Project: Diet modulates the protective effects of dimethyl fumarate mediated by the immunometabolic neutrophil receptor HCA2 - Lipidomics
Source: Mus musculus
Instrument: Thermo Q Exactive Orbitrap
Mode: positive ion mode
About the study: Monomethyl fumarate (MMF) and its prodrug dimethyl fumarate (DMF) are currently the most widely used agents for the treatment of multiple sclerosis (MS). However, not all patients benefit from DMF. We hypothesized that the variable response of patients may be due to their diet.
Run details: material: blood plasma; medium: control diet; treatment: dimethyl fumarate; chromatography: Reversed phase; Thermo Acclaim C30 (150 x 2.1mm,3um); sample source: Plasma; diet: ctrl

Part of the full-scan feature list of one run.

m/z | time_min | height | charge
1582.2138 | 12.94 | 1.3e6 | 1
1560.2292 | 12.94 | 1.3e6 | 1
751.5244 | 12.94 | 1.2e6 | 1
1564.1609 | 12.94 | 1.1e6 | 1
1569.2251 | 12.94 | 8.9e5 | 1
874.6698 | 12.94 | 8.2e5 | 1
1191.3919 | 12.94 | 7.6e5 | 1
1514.1609 | 12.94 | 7.2e5 | -
868.5555 | 12.94 | 6.8e5 | -
1203.9261 | 12.94 | 6.5e5 | -
1192.8984 | 12.94 | 6.1e5 | 2
788.0267 | 12.94 | 4.5e5 | -
788.8441 | 12.94 | 4.4e5 | -
915.6603 | 12.94 | 4.3e5 | 1
1641.1872 | 12.94 | 3.7e5 | -
1599.2865 | 12.99 | 7.1e6 | 1
826.6309 | 12.99 | 5.8e6 | 1
788.6935 | 12.99 | 5.5e6 | 1
788.6780 | 12.99 | 4.0e6 | 1
1215.9299 | 12.99 | 3.9e6 | 2
1204.4027 | 12.99 | 2.5e6 | 2
990.7033 | 12.99 | 2.4e6 | 1
788.5194 | 12.99 | 2.0e6 | 1
1666.1952 | 12.99 | 2.0e6 | 1
780.5906 | 12.99 | 2.0e6 | 1
1249.9253 | 12.99 | 1.9e6 | 2
1621.7656 | 12.99 | 1.9e6 | -
1227.4555 | 12.99 | 1.9e6 | 2
849.6209 | 12.99 | 1.8e6 | -
850.6277 | 12.99 | 1.6e6 | 1
1609.7362 | 12.99 | 1.5e6 | 1
1203.4229 | 12.99 | 1.4e6 | -
822.1238 | 12.99 | 1.4e6 | 1
812.7499 | 12.99 | 1.3e6 | -
1595.2469 | 12.99 | 1.3e6 | 1
1603.2285 | 12.99 | 1.3e6 | -
811.0999 | 12.99 | 1.2e6 | -
788.7362 | 12.99 | 1.0e6 | 1
1284.4207 | 12.99 | 9.7e5 | -
1625.2269 | 12.99 | 9.6e5 | 1
1238.8995 | 12.99 | 9.6e5 | 2
1588.2305 | 12.99 | 9.5e5 | 1
848.6133 | 12.99 | 7.7e5 | -
1284.9204 | 12.99 | 7.2e5 | -
799.6054 | 12.99 | 7.0e5 | -
1245.4075 | 12.99 | 4.9e5 | -
770.5695 | 12.99 | 4.6e5 | -
1651.2282 | 12.99 | 4.6e5 | -
1318.4095 | 12.99 | 4.3e5 | -
774.5789 | 12.99 | 4.2e5 | -
1258.4175 | 12.99 | 3.8e5 | -
1283.9186 | 12.99 | 3.6e5 | -
852.6457 | 12.99 | 2.9e5 | -
901.6379 | 13.05 | 5.2e6 | 1
1644.3169 | 13.05 | 3.5e6 | 1
1689.2473 | 13.05 | 1.9e6 | 1
847.6653 | 13.05 | 9.8e5 | -
892.6038 | 13.05 | 8.4e5 | 1
1261.4537 | 13.05 | 8.2e5 | 2
946.5735 | 13.11 | 1.5e6 | 1
969.6255 | 13.11 | 1.1e6 | 1
817.6787 | 13.11 | 4.3e5 | -
960.5948 | 13.11 | 3.0e5 | -
742.6110 | 13.16 | 1.4e6 | 1
1014.5621 | 13.16 | 7.5e5 | 1
1082.5478 | 13.16 | 6.4e5 | 1
1037.6120 | 13.16 | 6.2e5 | -
918.6258 | 13.16 | 4.3e5 | 1
1150.5351 | 13.16 | 3.0e5 | -
963.5656 | 13.16 | 2.6e5 | -
1105.6037 | 13.16 | 2.4e5 | 1
986.6142 | 13.16 | 2.0e5 | -
686.5737 | 13.21 | 8.4e5 | -
803.6632 | 13.21 | 7.3e5 | 1
764.6417 | 13.21 | 5.1e5 | -
1479.1323 | 13.21 | 4.6e5 | 1
906.5604 | 13.21 | 3.0e5 | -
579.5352 | 13.21 | 3.0e5 | -
691.5286 | 13.26 | 1.6e6 | 1
734.6066 | 13.26 | 9.7e5 | 1
1483.9086 | 13.26 | 8.3e5 | 1
929.7331 | 13.26 | 7.6e5 | 1
717.5446 | 13.26 | 6.6e5 | -
663.5747 | 13.26 | 5.9e5 | -
1504.8884 | 13.26 | 5.7e5 | 1
1189.7920 | 13.26 | 5.2e5 | -
884.5766 | 13.26 | 5.0e5 | -
879.6259 | 13.26 | 4.4e5 | 1
1500.9370 | 13.26 | 4.3e5 | 1
1167.8125 | 13.26 | 4.1e5 | -
720.5543 | 13.26 | 4.0e5 | -
627.5355 | 13.26 | 4.0e5 | 1
906.6090 | 13.26 | 3.6e5 | -
876.5701 | 13.26 | 2.8e5 | -
730.5757 | 13.31 | 6.8e6 | 1
860.6144 | 13.31 | 6.7e6 | 1
698.2558 | 13.31 | 3.7e6 | 1
589.5560 | 13.31 | 2.5e6 | 1
1398.1490 | 13.31 | 2.0e6 | 1
752.5581 | 13.31 | 1.8e6 | 1
928.6025 | 13.31 | 9.4e5 | 1
774.5410 | 13.31 | 8.9e5 | 1
1421.2042 | 13.31 | 6.2e5 | 1
910.5135 | 13.31 | 3.0e5 | -
842.5266 | 13.31 | 2.8e5 | -
605.5852 | 13.38 | 6.3e6 | 1
778.6184 | 13.38 | 2.9e6 | 1
778.5766 | 13.38 | 2.8e6 | 1
875.6236 | 13.38 | 1.6e6 | 1
633.6158 | 13.38 | 1.3e6 | 1
738.6250 | 13.38 | 1.2e6 | 1
1424.1636 | 13.38 | 9.6e5 | 1
569.5414 | 13.38 | 8.7e5 | -
1395.1874 | 13.38 | 8.3e5 | -
756.6359 | 13.38 | 8.2e5 | 1
844.6163 | 13.38 | 5.8e5 | 1
943.6114 | 13.38 | 4.7e5 | 1
1448.1664 | 13.38 | 4.7e5 | 1
760.6225 | 13.38 | 4.1e5 | 1
576.5717 | 13.38 | 3.9e5 | 1
814.7132 | 13.38 | 3.1e5 | -
1011.5994 | 13.38 | 3.0e5 | 1
801.5634 | 13.38 | 2.6e5 | -
588.5581 | 13.38 | 2.4e5 | -
1230.0682 | 13.38 | 2.4e5 | -
822.5399 | 13.38 | 2.2e5 | -
996.5917 | 13.38 | 2.2e5 | 1
746.5712 | 13.42 | 6.4e6 | 1
609.5344 | 13.42 | 3.6e6 | -
605.5516 | 13.42 | 2.6e6 | 1
1197.0859 | 13.42 | 1.8e6 | -
626.5142 | 13.42 | 1.8e6 | 1
768.5536 | 13.42 | 1.3e6 | 1
346.3331 | 13.42 | 7.6e5 | -
299.2579 | 13.42 | 6.9e5 | -
790.5363 | 13.42 | 6.5e5 | 1
837.6819 | 13.42 | 5.5e5 | -
678.5282 | 13.42 | 5.2e5 | 1
772.5875 | 13.42 | 4.7e5 | 1
604.5786 | 13.42 | 4.2e5 | -
1255.0802 | 13.42 | 3.8e5 | 1
858.5228 | 13.42 | 3.3e5 | 1
900.6853 | 13.42 | 3.1e5 | -
804.5545 | 13.42 | 2.8e5 | 1
926.5099 | 13.42 | 2.2e5 | -
1079.5858 | 13.42 | 2.2e5 | 1
647.5016 | 13.42 | 2.0e5 | -
667.5284 | 13.47 | 3.6e6 | 1
798.6382 | 13.47 | 2.9e6 | 1
890.6652 | 13.47 | 1.8e6 | 1
662.5734 | 13.47 | 8.0e5 | -
603.4971 | 13.47 | 4.1e5 | -
645.5464 | 13.47 | 3.2e5 | -
912.6471 | 13.47 | 3.1e5 | 1
683.5029 | 13.47 | 2.3e5 | -
824.6533 | 13.52 | 4.5e6 | 1
942.6972 | 13.52 | 2.6e6 | 1
792.5917 | 13.52 | 6.6e5 | 1
1470.9082 | 13.52 | 6.2e5 | 1
641.5882 | 13.52 | 5.0e5 | 1
964.6789 | 13.52 | 4.8e5 | 1
1492.8901 | 13.52 | 3.8e5 | 1
1487.9330 | 13.52 | 2.8e5 | -
986.6611 | 13.52 | 2.2e5 | 1
830.6494 | 13.56 | 5.9e6 | 1
790.6578 | 13.56 | 1.5e6 | 1
808.6694 | 13.56 | 1.2e6 | 1
628.6043 | 13.56 | 9.0e5 | 1
1337.8705 | 13.56 | 3.8e5 | 1
1359.8535 | 13.56 | 3.0e5 | 1
1518.9048 | 13.56 | 2.7e5 | 1
1458.9079 | 13.56 | 2.0e5 | 1
629.5133 | 13.59 | 4.3e5 | 1
1496.9230 | 13.59 | 3.5e5 | 1
569.4347 | 13.59 | 2.6e5 | 1
852.6788 | 13.59 | 2.0e5 | -
872.6542 | 13.63 | 2.6e6 | 1
850.6696 | 13.63 | 1.5e6 | -
968.7130 | 13.63 | 1.3e6 | 1
548.5051 | 13.63 | 4.4e5 | 1
894.6374 | 13.63 | 3.9e5 | 1
553.4605 | 13.63 | 3.8e5 | 1
788.6763 | 13.63 | 2.2e5 | -
765.5621 | 13.66 | 1.3e6 | -
766.5723 | 13.66 | 1.0e6 | 1
806.6086 | 13.69 | 3.3e5 | -
1040.5792 | 13.69 | 3.2e5 | 1
990.7478 | 13.69 | 2.7e5 | 1
904.6032 | 13.73 | 2.1e6 | 1
565.5677 | 13.73 | 2.0e6 | 1
761.6551 | 13.73 | 2.0e6 | 1
665.5881 | 13.73 | 1.2e6 | 1
587.5496 | 13.73 | 1.0e6 | 1
972.5912 | 13.73 | 5.4e5 | 1
881.6401 | 13.73 | 4.8e5 | 1
783.6356 | 13.73 | 4.7e5 | 1
886.5940 | 13.73 | 4.3e5 | 1
864.6119 | 13.73 | 4.0e5 | 1
921.5941 | 13.73 | 3.7e5 | 1
852.6450 | 13.73 | 3.6e5 | 1
